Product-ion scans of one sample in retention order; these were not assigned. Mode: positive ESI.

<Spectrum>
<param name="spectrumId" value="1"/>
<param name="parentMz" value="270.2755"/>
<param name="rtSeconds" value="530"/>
<mz>49.905 92.070 94.964 127.050 141.169 146.115 158.961 212.934 215.219 229.213 268.155 270.278</mz>
<rel_int>7 5 5 5 5 5 5 7 5 5 5 100</rel_int>
</Spectrum>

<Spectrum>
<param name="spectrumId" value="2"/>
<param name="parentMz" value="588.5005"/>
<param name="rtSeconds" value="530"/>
<mz>128.001 135.117 137.132 202.960 258.081 258.980 295.196 313.210 315.846 379.401 435.386 494.567 519.255 524.269 551.429 585.877 586.526 588.508</mz>
<rel_int>9 10 10 9 11 8 11 9 9 9 8 9 9 11 9 9 12 100</rel_int>
</Spectrum>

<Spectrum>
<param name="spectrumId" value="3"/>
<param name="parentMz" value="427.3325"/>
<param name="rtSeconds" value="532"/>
<mz>204.101 285.202 285.228 291.103 294.242 295.198 296.196 310.167 313.204 357.193 367.214 369.245 393.318 406.762 410.333 413.338 425.295 427.336</mz>
<rel_int>7 7 7 7 7 7 11 7 7 7 8 6 8 9 7 7 13 100</rel_int>
</Spectrum>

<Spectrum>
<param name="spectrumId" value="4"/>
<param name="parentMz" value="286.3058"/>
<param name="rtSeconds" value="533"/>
<mz>115.062 134.135 171.120 195.139 209.772 216.951 225.224 227.130 227.190 240.239 268.296 284.293 286.310</mz>
<rel_int>10 9 9 7 7 7 7 10 10 6 5 22 100</rel_int>
</Spectrum>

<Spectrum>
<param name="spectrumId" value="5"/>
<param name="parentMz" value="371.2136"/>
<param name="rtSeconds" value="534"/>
<mz>140.997 270.313 270.715 278.232 292.259 293.205 301.188 301.212 302.218 329.175 330.176 332.284 342.249 350.724 369.193 369.238 371.216</mz>
<rel_int>7 9 10 8 8 7 8 30 7 8 9 8 10 11 6 9 100</rel_int>
</Spectrum>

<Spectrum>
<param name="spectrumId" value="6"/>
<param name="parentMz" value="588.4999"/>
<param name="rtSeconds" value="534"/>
<mz>124.087 142.022 175.145 220.172 231.097 275.045 332.255 345.134 408.260 410.233 452.246 452.305 464.709 485.335 511.706 551.319 558.340 588.507</mz>
<rel_int>4 4 4 4 4 4 4 4 5 4 4 4 4 4 4 4 4 100</rel_int>
</Spectrum>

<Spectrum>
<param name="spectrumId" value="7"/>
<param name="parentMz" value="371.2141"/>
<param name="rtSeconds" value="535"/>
<mz>164.034 175.949 211.985 231.154 259.108 260.892 282.146 287.094 287.128 292.266 296.195 301.209 302.211 313.094 329.179 335.294 368.421 369.221</mz>
<rel_int>64 53 59 64 67 55 100 55 56 82 79 83 89 68 77 56 53 73</rel_int>
</Spectrum>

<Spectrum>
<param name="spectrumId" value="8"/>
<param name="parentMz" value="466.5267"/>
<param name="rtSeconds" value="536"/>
<mz>186.098 242.287 257.155 289.178 296.702 330.824 355.304 371.224 377.114 400.226 408.333 430.796 431.293 435.710 451.963 463.304 464.286 466.534</mz>
<rel_int>2 4 2 2 2 3 2 3 3 3 2 3 2 2 2 3 3 100</rel_int>
</Spectrum>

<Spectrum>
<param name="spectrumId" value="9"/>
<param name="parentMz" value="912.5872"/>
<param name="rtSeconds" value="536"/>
<mz>158.959 226.956 294.188 321.241 356.926 362.929 375.111 426.899 453.335 533.863 561.415 566.912 739.564 782.397 830.579 909.645 910.255 910.638</mz>
<rel_int>69 74 81 60 73 64 66 60 60 71 93 80 70 66 61 100 64 64</rel_int>
</Spectrum>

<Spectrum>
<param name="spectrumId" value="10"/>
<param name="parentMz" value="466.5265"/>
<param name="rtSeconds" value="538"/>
<mz>149.053 165.127 187.082 214.257 242.283 265.960 293.114 371.220 373.929 411.751 415.676 425.671 425.765 427.196 428.113 431.285 445.749 458.356</mz>
<rel_int>76 67 77 67 73 67 70 82 79 88 74 70 83 67 83 100 67 82</rel_int>
</Spectrum>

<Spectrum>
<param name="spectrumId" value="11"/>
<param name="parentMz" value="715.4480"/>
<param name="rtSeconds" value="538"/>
<mz>68.944 91.055 107.084 171.986 249.173 336.187 371.213 373.198 436.217 453.195 459.220 497.309 498.310 508.323 586.437 711.286 711.392 715.458</mz>
<rel_int>8 6 6 8 6 8 24 7 7 7 28 17 9 6 6 7 6 100</rel_int>
</Spectrum>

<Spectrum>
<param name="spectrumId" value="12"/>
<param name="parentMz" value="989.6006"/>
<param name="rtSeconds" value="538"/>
<mz>175.039 193.159 259.172 286.242 362.160 388.181 450.471 455.277 553.264 555.152 590.322 749.831 766.482 806.452 819.439 856.773 985.682 989.611</mz>
<rel_int>9 8 8 10 8 8 11 8 8 8 8 8 8 8 8 8 11 100</rel_int>
</Spectrum>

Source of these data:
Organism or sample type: Cyanobacteria
MS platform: maXis
Preparation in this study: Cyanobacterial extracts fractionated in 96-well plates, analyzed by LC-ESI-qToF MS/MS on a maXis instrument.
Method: LC-ESI-qToF MS/MS, maXis
Title: Cyanobacteria
